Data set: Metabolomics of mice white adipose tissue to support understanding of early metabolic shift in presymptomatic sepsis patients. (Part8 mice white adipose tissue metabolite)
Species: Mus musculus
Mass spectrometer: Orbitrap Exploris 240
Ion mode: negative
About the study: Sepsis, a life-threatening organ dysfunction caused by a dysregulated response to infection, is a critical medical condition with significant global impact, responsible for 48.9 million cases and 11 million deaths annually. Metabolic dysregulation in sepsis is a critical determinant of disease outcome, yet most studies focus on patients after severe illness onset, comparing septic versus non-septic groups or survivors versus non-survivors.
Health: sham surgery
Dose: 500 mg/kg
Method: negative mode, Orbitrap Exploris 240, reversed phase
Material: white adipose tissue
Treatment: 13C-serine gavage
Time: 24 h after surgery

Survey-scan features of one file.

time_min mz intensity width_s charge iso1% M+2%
1.37 157.037 2.7e5 3 - - -
1.37 219.899 1.3e5 3 - - -
1.37 181.925 9.9e4 3 - - -
1.37 225.934 9.6e4 3 - - -
1.37 264.109 4.9e4 3 - - -
1.38 102.949 3.0e5 8 - - -
1.38 339.838 1.4e5 10 1 14 29
1.38 189.957 1.3e5 3 - - -
1.38 191.073 1.1e5 3 - - -
1.38 161.004 5.2e4 3 - - -
1.38 235.963 5.1e4 3 - - -
1.38 202.084 4.4e4 6 - - -
1.38 207.009 4.4e4 3 - - -
1.40 170.871 2.6e5 6 - - -
1.40 128.878 2.2e5 5 - - -
1.40 172.868 1.9e5 6 - - -
1.40 189.088 1.7e5 3 - - -
1.40 136.910 1.7e5 5 - - -
1.40 180.900 1.1e5 7 - - -
1.40 273.121 6.9e4 3 - - -
1.40 138.907 6.0e4 5 - - -
1.40 315.085 4.8e4 3 - - -
1.40 246.955 4.6e4 3 - - -
1.40 174.865 4.0e4 5 - - -
1.40 313.953 3.9e4 3 - - -
1.41 146.082 2.0e5 3 - - -
1.41 138.860 6.6e4 15 - - -
1.41 246.110 5.7e4 3 - - -
1.41 182.897 4.2e4 6 - - -
1.41 130.875 4.2e4 5 - - -
1.42 261.073 1.4e5 3 - - -
1.42 238.858 8.2e4 10 - - -
1.42 349.868 6.1e4 11 - - -
1.42 240.855 5.5e4 9 - - -
1.43 219.863 2.7e5 3 - - -
1.43 347.911 2.1e5 3 - - -
1.43 161.850 2.1e5 4 - - -
1.43 209.834 1.9e5 4 - - -
1.43 170.833 1.8e5 9 - - -
1.43 255.840 1.4e5 3 - - -
1.43 253.843 1.3e5 3 - - -
1.43 349.908 1.3e5 3 - - -
1.43 329.900 1.2e5 3 - - -
1.43 168.836 1.0e5 9 - - -
1.43 343.995 1.0e5 9 - - -
1.43 259.023 9.4e4 9 - - -
1.43 311.934 8.6e4 3 - - -
1.43 254.976 8.3e4 3 - - -
1.43 296.911 7.5e4 3 - - -
1.43 385.884 7.4e4 3 - - -
1.43 383.888 7.4e4 3 - - -
1.43 265.851 6.5e4 4 - - -
1.43 229.892 5.9e4 3 - - -
1.43 201.802 5.9e4 4 - - -
1.43 237.924 5.8e4 3 - - -
1.43 179.842 5.6e4 4 - - -
1.43 331.898 5.5e4 3 - - -
1.43 196.941 5.2e4 52 - - -
1.43 257.837 5.1e4 3 - - -
1.43 153.913 5.1e4 9 - - -
1.43 293.924 4.2e4 3 - - -
1.43 228.846 4.0e4 3 - - -
1.44 233.078 1.4e5 3 - - -
1.44 287.926 7.6e4 2 - - -
1.44 333.932 6.5e4 3 - - -
1.44 297.955 6.5e4 3 - - -
1.44 213.889 6.4e4 3 - - -
1.44 123.902 6.1e4 15 - - -
1.44 75.009 5.9e4 6 - - -
1.44 177.845 5.2e4 3 - - -
1.44 245.043 4.7e4 4 - - -
1.44 174.829 4.6e4 9 - - -
1.44 267.848 4.3e4 4 - - -
1.44 213.873 4.1e4 4 - - -
1.45 287.052 9.0e4 3 - - -
1.45 501.951 8.4e4 2 - - -
1.45 111.020 4.8e4 4 - - -
1.45 429.997 4.1e4 5 - - -
1.46 161.046 2.2e5 5 1 7 -
1.46 133.992 1.4e5 3 - - -
1.46 404.105 1.2e5 5 - - -
1.46 219.099 1.0e5 3 - - -
1.46 203.067 8.0e4 3 - - -
1.46 179.056 7.6e4 5 - - -
1.46 185.057 5.3e4 3 - - -
1.47 119.035 2.9e5 3 - - -
1.47 308.971 2.4e5 3 1 8 26
1.47 266.088 2.3e5 3 1 19 -
1.47 388.058 1.7e5 2 - - -
1.47 259.986 1.7e5 3 - - -
1.47 159.077 1.7e5 3 - - -
1.47 328.037 1.3e5 3 - - -
1.47 101.024 1.3e5 3 - - -
1.47 239.929 1.1e5 4 - - -
1.47 249.957 9.6e4 3 - - -
1.47 241.926 8.4e4 3 - - -
1.47 417.917 8.4e4 3 - - -
1.47 308.099 7.2e4 3 - - -
1.47 267.994 6.9e4 3 - - -
1.47 274.105 6.1e4 2 - - -
1.47 142.051 5.2e4 3 - - -
1.47 336.052 4.3e4 3 - - -
1.48 102.949 2.6e5 3 - - -
1.48 354.976 1.8e5 4 1 15 33
1.48 380.924 1.5e5 5 1 12 80
1.48 319.000 1.5e5 4 - - -
1.48 365.005 9.1e4 4 - - -
1.48 87.009 7.6e4 5 - - -
1.48 275.054 6.8e4 3 - - -
1.48 384.918 4.4e4 4 - - -
1.50 465.974 1.9e5 6 1 24 73
1.50 503.948 7.5e4 3 - - -
1.50 388.118 6.1e4 5 - - -
1.50 441.034 5.1e4 5 - - -
1.50 323.023 5.0e4 8 - - -
1.50 353.070 4.1e4 5 - - -
1.50 363.942 3.9e4 2 - - -
1.51 273.910 1.9e5 3 - - -
1.51 455.102 1.8e5 5 - - -
1.51 237.934 1.4e5 3 - - -
1.51 275.907 1.2e5 3 - - -
1.51 476.003 9.4e4 3 - - -
1.51 247.962 6.1e4 3 - - -
1.51 486.032 5.3e4 5 - - -
1.52 185.845 2.9e5 5 - - -
1.52 565.048 2.2e5 5 1 24 9
1.52 159.869 1.7e5 3 - - -
1.52 229.874 1.6e5 6 - - -
1.52 347.911 1.2e5 3 - - -
1.52 180.879 8.8e4 3 - - -
1.52 349.907 8.1e4 3 - - -
1.52 329.900 6.7e4 3 - - -
1.52 257.914 6.7e4 3 - - -
1.52 199.899 6.2e4 4 - - -
1.52 231.871 5.4e4 4 - - -
1.52 187.842 5.3e4 3 - - -
1.53 178.880 2.5e5 3 - - -
1.53 197.902 1.7e5 6 - - -
1.53 238.875 1.3e5 3 - - -
1.53 148.879 9.9e4 3 - - -
1.53 193.877 9.7e4 2 - - -
1.53 134.988 9.3e4 17 - - -
1.53 239.903 9.1e4 5 - - -
1.53 228.846 8.7e4 3 - - -
1.53 149.887 8.1e4 3 - - -
1.53 248.904 6.3e4 3 - - -
1.53 337.039 5.9e4 9 - - -
1.53 230.843 5.9e4 3 - - -
1.53 220.814 5.8e4 3 - - -
1.53 210.879 5.7e4 2 - - -
1.53 218.817 5.1e4 3 - - -
1.54 289.923 2.2e5 3 - - -
1.54 307.984 2.0e5 2 - - -
1.54 241.012 4.2e4 15 - - -
1.55 549.168 2.6e5 2 1 39 -
1.55 216.099 2.5e5 3 - - -
1.55 274.105 2.5e5 2 - - -
1.55 232.931 2.0e5 3 - - -
1.55 132.012 1.5e5 2 - - -
1.55 160.062 1.5e5 3 - - -
1.55 145.062 1.4e5 2 - - -
1.55 229.987 1.1e5 4 - - -
1.55 229.937 1.0e5 3 - - -
1.55 253.093 8.1e4 2 - - -
1.55 222.098 7.8e4 3 - - -
1.55 299.099 7.6e4 3 - - -
1.55 274.985 6.2e4 3 - - -
1.55 205.035 4.9e4 3 - - -
1.55 189.940 4.8e4 3 - - -
1.55 128.035 4.6e4 3 - - -
1.56 383.047 2.3e5 3 - - -
1.56 219.015 2.0e5 3 1 9 -
1.56 210.983 2.0e5 3 - - -
1.56 250.003 1.6e5 3 - - -
1.56 229.048 1.5e5 3 - - -
1.56 237.025 1.3e5 3 - - -
1.56 175.025 1.2e5 3 - - -
1.56 355.009 1.1e5 5 - - -
1.56 83.014 1.1e5 3 - - -
1.56 331.948 1.0e5 3 - - -
1.56 145.014 9.5e4 3 - - -
1.56 479.000 8.0e4 3 - - -
1.56 203.082 7.8e4 4 - - -
1.56 101.024 7.6e4 3 - - -
1.56 201.071 4.8e4 5 - - -
1.57 435.958 2.1e5 3 1 19 -
1.57 236.005 1.5e5 5 - - -
1.57 272.934 1.2e5 3 - - -
1.57 335.942 9.7e4 8 - - -
1.57 162.982 9.6e4 14 - - -
1.57 290.945 7.9e4 3 - - -
1.57 102.934 7.7e4 30 - - -
1.57 417.947 7.4e4 3 - - -
1.57 145.941 5.0e4 55 - - -
1.57 103.004 4.1e4 3 - - -
1.58 471.935 1.9e5 3 1 18 -
1.58 279.908 1.7e5 9 - - -
1.58 289.937 1.6e5 8 - - -
1.58 306.989 1.2e5 4 - - -
1.58 453.925 7.7e4 3 - - -
